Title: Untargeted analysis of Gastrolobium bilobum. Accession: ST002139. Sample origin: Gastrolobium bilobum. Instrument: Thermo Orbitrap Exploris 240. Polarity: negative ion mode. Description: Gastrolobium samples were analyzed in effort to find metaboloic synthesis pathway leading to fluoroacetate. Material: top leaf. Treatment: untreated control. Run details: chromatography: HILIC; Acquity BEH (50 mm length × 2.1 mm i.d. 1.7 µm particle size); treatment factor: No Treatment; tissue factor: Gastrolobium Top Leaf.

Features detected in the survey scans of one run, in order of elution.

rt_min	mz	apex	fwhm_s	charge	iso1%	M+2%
0.19	238.0721	4.1e5	1	-	-	-
0.19	403.2084	2.0e5	1	-	-	-
0.19	271.2279	1.8e5	1	-	-	-
0.19	394.2194	1.3e5	1	-	-	-
0.19	355.1914	1.3e5	1	-	-	-
0.19	281.1396	1.2e5	1	-	-	-
0.19	434.2149	1.1e5	1	-	-	-
0.19	390.2138	9.6e4	1	-	-	-
0.19	210.0772	9.3e4	1	-	-	-
0.19	169.8340	8.2e4	2	-	-	-
0.19	197.0205	7.2e4	1	-	-	-
0.19	256.0828	6.8e4	1	-	-	-
0.19	203.9367	5.9e4	4	-	-	-
0.19	242.9462	5.7e4	1	-	-	-
0.19	341.1759	6.1e5	1	1	22	-
0.19	430.2269	5.1e5	1	1	17	-
0.19	418.2197	4.0e5	1	1	21	-
0.19	327.2178	3.1e5	1	1	20	-
0.19	325.2022	2.5e5	1	1	16	-
0.19	240.1607	2.1e5	1	-	-	-
0.19	492.2927	1.2e5	1	-	-	-
0.19	248.0014	1.2e5	1	-	-	-
0.19	310.9972	1.2e5	1	-	-	-
0.19	345.1838	1.1e5	1	-	-	-
0.19	169.0507	1.1e5	1	-	-	-
0.19	401.2299	9.2e4	1	-	-	-
0.19	391.2008	8.5e4	1	-	-	-
0.19	379.2106	8.3e4	1	-	-	-
0.19	307.0802	7.9e4	1	-	-	-
0.19	347.1995	7.9e4	1	-	-	-
0.19	605.3567	7.4e4	0	-	-	-
0.19	591.2618	6.9e4	1	-	-	-
0.19	405.2052	6.6e4	1	-	-	-
0.19	283.1553	5.9e4	2	-	-	-
0.19	401.2665	5.8e4	1	-	-	-
0.19	387.1824	5.3e4	1	-	-	-
0.19	267.0663	5.1e5	1	1	20	-
0.19	337.1733	5.1e5	1	1	12	-
0.19	433.3285	3.7e5	1	1	27	-
0.19	372.2030	2.6e5	1	1	16	-
0.19	121.0295	2.3e5	1	-	-	-
0.19	449.2796	2.3e5	1	1	28	35
0.19	416.3385	2.1e5	1	1	33	-
0.19	310.1540	1.7e5	1	-	-	-
0.19	374.2186	1.7e5	1	1	25	-
0.19	499.1715	1.5e5	1	-	-	-
0.19	449.3234	1.2e5	1	-	-	-
0.19	406.3094	1.1e5	1	-	-	-
0.19	255.1602	9.5e4	1	-	-	-
0.19	312.1524	8.3e4	1	-	-	-
0.19	432.3329	7.8e4	3	-	-	-
0.19	492.0964	6.9e4	1	-	-	-
0.19	411.1476	5.9e4	1	-	-	-
0.19	179.0099	5.4e4	1	-	-	-
0.19	393.1693	5.4e4	1	-	-	-
0.20	447.3076	3.3e5	2	1	30	-
0.20	165.0557	3.2e5	1	-	-	-
0.20	320.1827	2.6e5	1	-	-	-
0.20	274.1773	2.5e5	1	-	-	-
0.20	299.1501	1.9e5	1	1	24	-
0.20	209.1547	1.8e5	1	-	-	-
0.20	420.2889	1.1e5	2	1	40	-
0.20	446.3127	1.1e5	2	-	-	-
0.20	200.1043	9.5e4	1	-	-	-
0.20	357.1922	7.7e4	1	-	-	-
0.20	241.0391	7.5e4	1	-	-	-
0.20	101.0244	7.4e4	3	-	-	-
0.20	285.1345	7.3e4	2	-	-	-
0.20	287.0445	6.6e4	1	-	-	-
0.20	182.0459	5.8e4	1	-	-	-
0.20	219.0984	4.4e5	1	-	-	-
0.20	197.8079	3.6e5	1	-	-	-
0.20	99.0200	2.6e5	1	-	-	-
0.20	327.1603	2.3e5	1	-	-	-
0.20	463.3026	1.6e5	1	1	27	-
0.20	356.1713	1.4e5	1	-	-	-
0.20	209.0698	8.7e4	1	-	-	-
0.20	259.1188	8.5e4	1	-	-	-
0.20	420.1875	8.5e4	1	-	-	-
0.20	316.1399	7.9e4	1	-	-	-
0.20	427.2454	7.2e4	1	-	-	-
0.20	199.0613	7.2e4	2	-	-	-
0.20	245.0669	6.6e4	1	-	-	-
0.20	407.1691	6.4e4	1	-	-	-
0.20	227.0606	6.3e4	2	-	-	-
0.20	287.0862	6.3e4	1	-	-	-
0.20	400.1975	6.2e4	2	-	-	-
0.20	162.0198	6.0e4	1	-	-	-
0.20	329.1523	5.4e4	1	-	-	-
0.20	270.1430	5.3e4	1	-	-	-
0.20	335.2251	5.2e4	2	-	-	-
0.20	195.8109	2.6e5	1	-	-	-
0.20	466.1715	1.4e5	1	-	-	-
0.20	439.1906	1.2e5	1	-	-	-
0.20	387.2540	1.0e5	1	-	-	-
0.20	407.2532	9.7e4	1	-	-	-
0.20	229.1809	9.4e4	1	-	-	-
0.20	483.1621	8.4e4	1	-	-	-
0.20	349.2018	6.7e4	2	-	-	-
0.20	374.1820	6.0e4	1	-	-	-
0.20	403.1804	5.8e4	1	-	-	-
0.20	163.9857	5.2e4	10	-	-	-
0.20	456.1432	5.1e4	1	-	-	-
0.20	313.2021	5.0e5	1	1	23	-
0.20	453.2587	2.7e5	1	1	21	-
0.20	231.0509	7.6e4	1	-	-	-
0.20	458.2397	6.5e4	1	-	-	-
0.20	209.1183	5.6e4	2	-	-	-
0.21	483.1025	5.3e5	1	1	31	100
0.21	331.1876	3.1e5	1	1	16	-
0.21	227.1289	1.9e5	2	-	-	-
0.21	500.0922	1.9e5	1	1	27	-
0.21	321.2104	1.6e5	1	-	-	-
0.21	313.2387	1.5e5	2	-	-	-
0.21	475.1973	1.3e5	1	-	-	-
0.21	475.0715	1.3e5	1	-	-	-
0.21	303.1560	1.1e5	1	-	-	-
0.21	473.0734	8.2e4	1	-	-	-
0.21	195.0663	7.3e4	1	-	-	-
0.21	304.1687	6.4e4	1	-	-	-
0.21	333.1691	5.7e4	2	-	-	-
0.21	439.1538	5.3e4	1	-	-	-
0.21	249.1496	4.8e5	1	1	15	-
0.21	183.0047	3.1e5	1	-	-	-
0.21	502.0898	2.3e5	1	-	-	-
0.21	135.9710	1.7e5	1	-	-	-
0.21	236.0677	1.3e5	1	-	-	-
0.21	382.1849	1.0e5	1	-	-	-
0.21	320.1463	8.2e4	1	-	-	-
0.21	186.9198	6.1e4	1	-	-	-
0.21	458.2722	5.6e4	1	-	-	-
0.21	315.2542	2.9e5	1	1	17	-
0.21	299.2229	2.5e5	1	-	-	-
0.21	216.0989	2.4e5	1	-	-	-
0.21	495.2569	2.3e5	1	1	26	37
0.21	51.0315	1.9e5	1	-	-	-
0.21	279.0946	1.9e5	1	-	-	-
0.21	337.2051	1.3e5	1	-	-	-
0.21	378.2503	1.1e5	1	-	-	-
0.21	270.0733	7.8e4	0	-	-	-
0.21	207.0774	7.1e4	1	-	-	-
0.21	330.0920	7.1e4	1	-	-	-
0.21	605.2092	6.2e4	1	-	-	-
0.21	573.2724	5.9e4	1	-	-	-
0.21	235.9968	3.8e5	1	-	-	-
0.21	527.2676	1.2e5	1	-	-	-
0.21	239.0560	1.1e5	1	-	-	-
0.21	237.9937	1.1e5	1	-	-	-
0.21	333.2071	8.8e4	2	-	-	-
0.21	393.1970	8.0e4	1	-	-	-
0.21	72.9930	7.5e4	1	-	-	-
0.21	115.0037	5.8e4	1	-	-	-
0.22	173.0091	4.8e5	1	1	8	-
0.22	225.1132	4.0e5	1	1	14	-
0.22	200.0200	3.4e5	1	-	-	-
0.22	57.9757	2.7e5	1	-	-	-
0.22	279.1637	2.5e5	1	-	-	-
0.22	259.0030	2.1e5	1	-	-	-
0.22	254.1762	1.9e5	1	-	-	-
0.22	323.1881	1.2e5	1	-	-	-
0.22	364.0102	1.0e5	1	-	-	-
0.22	332.0220	9.3e4	1	-	-	-
0.22	157.8718	8.4e4	1	-	-	-
0.22	358.1509	5.8e4	3	-	-	-
0.22	285.2071	4.7e5	1	1	17	-
0.22	225.0169	3.0e5	1	-	-	-
0.22	299.1865	2.8e5	1	1	20	-
0.22	158.9249	2.0e5	1	-	-	-
0.22	155.8742	1.5e5	1	-	-	-
0.22	449.3231	1.2e5	1	-	-	-
0.22	213.1133	1.1e5	1	-	-	-
0.22	134.8947	1.1e5	4	-	-	-
0.22	271.1186	8.9e4	1	-	-	-
0.22	395.2458	5.9e4	1	-	-	-
0.22	449.1812	5.3e4	1	-	-	-
0.22	250.0058	1.5e5	1	-	-	-
0.22	420.2354	1.3e5	1	-	-	-
0.22	381.2317	1.0e5	1	-	-	-
0.22	409.2529	1.0e5	1	-	-	-
0.22	271.1915	6.4e5	1	1	18	-
0.22	472.2488	2.9e5	1	1	22	-
0.22	313.0356	1.4e5	1	-	-	-
0.22	378.0468	1.1e5	1	-	-	-
0.22	455.2587	1.1e5	1	-	-	-
0.22	252.0026	5.2e4	1	-	-	-
0.23	329.2335	3.3e5	1	1	26	-
0.23	267.1603	2.6e5	1	-	-	-
0.23	308.1212	1.4e5	1	-	-	-
0.23	283.0612	1.3e5	1	-	-	-
0.23	351.2186	1.1e5	2	-	-	-
0.23	207.9186	1.1e5	4	-	-	-
0.23	129.9364	1.1e5	4	-	-	-
0.23	316.0424	9.0e4	1	-	-	-
0.23	335.1208	6.4e4	1	-	-	-
0.23	424.1195	6.2e4	1	-	-	-
0.23	285.1707	6.1e4	3	-	-	-
0.23	373.0525	5.9e4	1	-	-	-
0.23	182.0095	5.7e4	1	-	-	-
0.23	201.1496	1.3e5	1	-	-	-
0.23	199.0975	1.3e5	2	-	-	-
0.23	455.1899	1.3e5	1	1	30	-
0.23	270.2076	1.0e5	1	-	-	-
0.23	374.1496	7.8e4	1	-	-	-
0.23	223.0976	5.5e4	3	-	-	-
0.23	146.9660	4.5e5	2	-	-	-
0.23	404.1926	3.5e5	1	1	23	-
0.23	115.0149	2.5e5	1	-	-	-
0.23	141.0921	1.6e5	1	-	-	-
0.23	349.2095	1.4e5	1	-	-	-
0.23	366.1996	1.4e5	1	-	-	-
0.23	271.2279	1.2e5	1	-	-	-
0.23	159.0662	9.9e4	1	-	-	-
0.23	343.2138	9.2e4	1	-	-	-
0.23	287.2227	9.0e4	1	-	-	-
0.23	283.1187	7.9e4	1	-	-	-
0.23	124.9840	7.4e4	2	-	-	-
0.23	417.1961	6.7e4	1	-	-	-
0.23	353.2000	5.7e4	1	-	-	-
0.23	274.0932	4.2e5	1	-	-	-
0.23	257.1031	3.5e5	1	-	-	-
0.23	317.0668	2.9e5	1	1	19	-
0.23	279.1601	2.1e5	1	-	-	-
0.23	362.1724	9.2e4	1	-	-	-
0.23	363.1791	8.3e4	1	-	-	-
0.23	153.8686	7.7e4	3	-	-	-
0.23	474.2344	7.3e4	1	-	-	-
0.23	306.1196	7.1e4	1	-	-	-
0.24	256.1555	3.8e5	1	-	-	-
0.24	171.1027	2.4e5	1	-	-	-
0.24	329.1608	2.2e5	1	-	-	-
0.24	285.0415	6.8e4	1	-	-	-
0.24	221.0819	5.7e5	1	-	-	-
0.24	385.1143	3.4e5	1	-	-	-
0.24	515.2132	1.8e5	1	-	-	-
0.24	171.0411	1.7e5	1	-	-	-
0.24	234.0368	1.7e5	1	-	-	-
0.24	297.1343	1.2e5	1	-	-	-
0.24	427.1610	1.0e5	1	-	-	-
0.24	355.1584	9.2e4	1	-	-	-
0.24	430.1720	6.8e4	1	-	-	-
0.24	613.3068	5.4e4	1	-	-	-
0.24	327.1809	1.7e5	2	1	19	-
0.24	231.9920	1.5e5	1	-	-	-
0.24	395.0986	1.3e5	1	-	-	-
0.24	403.1614	1.3e5	1	-	-	-
0.24	536.9859	1.0e5	1	-	-	-
0.24	278.1533	7.4e4	1	-	-	-
0.24	291.0359	7.0e4	1	-	-	-
0.24	251.1275	6.9e4	1	-	-	-
0.24	503.2499	6.9e4	1	-	-	-
0.24	386.9960	5.2e4	1	-	-	-
0.24	99.0087	3.3e5	1	-	-	-
0.24	272.9346	3.0e5	1	-	-	-
0.24	383.0025	2.9e5	1	-	-	-
0.24	359.0983	2.8e5	1	-	-	-
0.24	277.1444	2.2e5	1	-	-	-
0.24	111.0087	1.9e5	1	-	-	-
0.24	268.0940	1.7e5	1	-	-	-
0.24	451.1610	1.5e5	1	-	-	-
0.24	263.0409	1.4e5	1	-	-	-
0.24	285.0841	1.4e5	1	-	-	-
0.24	305.1717	1.3e5	2	-	-	-
0.24	318.9395	1.3e5	1	-	-	-
0.24	85.0295	1.3e5	1	-	-	-
0.24	342.1014	1.2e5	1	-	-	-
0.24	167.0020	1.0e5	1	-	-	-
0.24	310.1638	1.0e5	1	-	-	-
0.24	291.9084	9.3e4	1	-	-	-
0.24	175.0248	9.0e4	1	-	-	-
0.24	301.9373	7.1e4	1	-	-	-
0.24	359.9427	6.7e4	1	-	-	-
0.24	501.1975	6.2e4	1	-	-	-
0.24	154.0146	5.8e4	3	-	-	-
0.24	183.0663	5.2e4	3	-	-	-
0.25	162.9029	6.2e5	1	-	-	-
0.25	164.8999	4.7e5	1	-	-	-
0.25	336.9194	2.5e5	1	-	-	-
0.25	303.1601	2.3e5	1	-	-	-
0.25	272.1867	2.0e5	1	-	-	-
0.25	338.9160	1.6e5	1	-	-	-
0.25	159.1027	1.2e5	1	-	-	-
0.25	333.1193	7.4e4	1	-	-	-
0.25	389.1454	7.2e4	1	-	-	-
0.25	167.8367	6.1e4	3	-	-	-
0.25	224.8270	5.3e4	4	-	-	-
0.25	323.1824	2.8e5	1	-	-	-
0.25	153.0193	1.9e5	1	-	-	-
0.25	313.1654	1.6e5	2	-	-	-
0.25	513.2167	1.1e5	1	-	-	-
0.25	345.0825	1.0e5	1	-	-	-
0.25	296.1633	9.0e4	1	-	-	-
0.25	229.9523	6.0e4	1	-	-	-
0.25	227.0925	5.1e5	1	-	-	-
0.25	290.0631	2.1e5	1	-	-	-
0.25	499.2009	1.8e5	1	-	-	-
0.25	353.2156	7.9e4	1	-	-	-
0.25	420.1877	7.7e4	1	-	-	-
0.25	196.0252	6.8e4	1	-	-	-
0.25	409.2229	5.4e4	1	-	-	-
0.25	297.1704	5.6e5	1	1	20	-
0.25	224.8034	3.8e5	1	-	-	-
0.25	255.8223	2.6e5	1	-	-	-
0.25	316.7392	2.6e5	1	-	-	-
0.25	226.8012	2.4e5	1	-	-	-
0.25	241.1071	1.8e5	1	-	-	-
0.25	404.1929	1.8e5	1	-	-	-
0.25	206.8526	1.6e5	1	-	-	-
0.25	291.1561	1.3e5	1	-	-	-
0.25	273.0433	1.2e5	1	-	-	-
0.25	485.1849	9.3e4	1	-	-	-
0.25	259.8161	9.0e4	1	-	-	-
0.25	141.0193	7.3e4	1	-	-	-
0.25	304.1040	6.8e4	1	-	-	-
0.25	503.2131	6.3e4	1	-	-	-
0.26	197.8079	6.1e5	3	-	-	-
0.26	195.8109	4.6e5	2	-	-	-
0.26	199.8050	3.0e5	1	-	-	-
0.26	257.8192	2.5e5	1	-	-	-
0.26	127.1128	1.9e5	1	-	-	-
0.26	517.2291	1.6e5	1	-	-	-
0.26	227.1289	1.5e5	2	-	-	-
0.26	330.0413	1.4e5	1	-	-	-
0.26	345.1924	1.2e5	1	-	-	-
0.26	241.1446	1.0e5	2	-	-	-
0.26	201.8021	9.1e4	1	-	-	-
0.26	286.0512	8.3e4	1	-	-	-
0.26	290.0881	7.2e4	1	-	-	-
0.26	410.1615	6.7e4	1	-	-	-
0.26	381.1918	6.7e4	1	-	-	-
0.26	357.2285	6.3e4	1	-	-	-
0.26	457.2055	3.2e5	1	-	-	-
0.26	468.0775	2.7e5	1	-	-	-
0.26	213.9640	2.0e5	1	-	-	-
0.26	273.1707	1.9e5	1	-	-	-
0.26	506.0511	1.4e5	1	-	-	-
0.26	443.1374	1.3e5	1	-	-	-
0.26	240.1605	1.3e5	1	-	-	-
0.26	470.0739	1.2e5	1	-	-	-
0.26	504.0544	1.1e5	1	-	-	-
0.26	272.9987	1.1e5	0	-	-	-
0.26	271.0008	1.0e5	1	-	-	-
0.26	213.0404	9.7e4	1	-	-	-
0.26	433.1084	7.3e4	1	-	-	-
0.26	417.2120	6.6e4	1	-	-	-
0.26	207.0663	6.3e4	1	-	-	-
0.26	283.1105	5.0e5	1	1	14	-
0.26	177.0193	3.2e5	1	-	-	-
0.26	329.2334	2.8e5	1	-	-	-
0.26	251.0157	1.8e5	1	-	-	-
0.26	285.1343	1.6e5	1	-	-	-
0.26	426.1353	1.4e5	1	-	-	-
0.26	353.1605	1.2e5	1	-	-	-
0.26	431.2284	7.9e4	1	-	-	-
0.26	383.2070	6.1e4	1	-	-	-
0.26	362.1457	5.7e4	1	-	-	-
0.26	293.1398	5.2e4	1	-	-	-
0.26	163.0401	6.4e5	1	-	-	-
0.26	225.1496	6.2e5	1	-	-	-
0.26	214.1449	4.6e5	1	-	-	-
0.26	315.1814	3.6e5	1	-	-	-
0.26	361.2232	2.9e5	1	1	26	-
0.26	301.1655	2.3e5	1	-	-	-
0.26	341.2699	1.2e5	1	-	-	-
0.26	271.0823	1.1e5	1	-	-	-
0.26	177.0403	1.1e5	1	-	-	-
0.26	273.1344	1.0e5	1	-	-	-
0.26	199.0613	9.9e4	1	-	-	-
0.26	259.1551	8.2e4	1	-	-	-
0.26	367.1762	6.4e4	1	-	-	-
0.26	299.1862	6.1e4	1	-	-	-
0.26	271.1189	6.0e4	1	-	-	-
0.26	267.1237	5.9e4	1	-	-	-
0.27	281.0733	3.3e5	0	-	-	-
0.27	327.2178	2.2e5	1	-	-	-
0.27	339.1455	2.1e5	1	-	-	-
0.27	257.1397	1.9e5	1	-	-	-
0.27	275.1501	1.9e5	1	-	-	-
0.27	390.2135	1.8e5	1	-	-	-
0.27	351.0872	1.7e5	1	-	-	-
0.27	288.1089	1.7e5	1	-	-	-
0.27	371.1712	1.4e5	1	-	-	-
0.27	270.0200	1.4e5	1	-	-	-
0.27	392.2295	1.2e5	1	-	-	-
0.27	328.0257	1.1e5	1	-	-	-
0.27	195.0662	1.0e5	1	-	-	-
0.27	271.0593	1.0e5	1	-	-	-
0.27	327.1452	9.5e4	1	-	-	-
0.27	305.2157	9.2e4	1	-	-	-
0.27	386.1929	8.6e4	1	-	-	-
0.27	325.1294	5.0e5	1	-	-	-
0.27	429.1219	2.6e5	1	-	-	-
0.27	143.1078	2.0e5	1	-	-	-
0.27	272.0754	2.0e5	1	-	-	-
0.27	291.1999	1.8e5	1	-	-	-
0.27	125.0972	1.6e5	1	-	-	-
0.27	163.0249	1.6e5	1	-	-	-
0.27	361.1142	1.5e5	1	-	-	-
0.27	143.0351	1.3e5	0	-	-	-
0.27	227.0545	1.1e5	1	-	-	-
0.27	213.0769	8.6e4	2	-	-	-
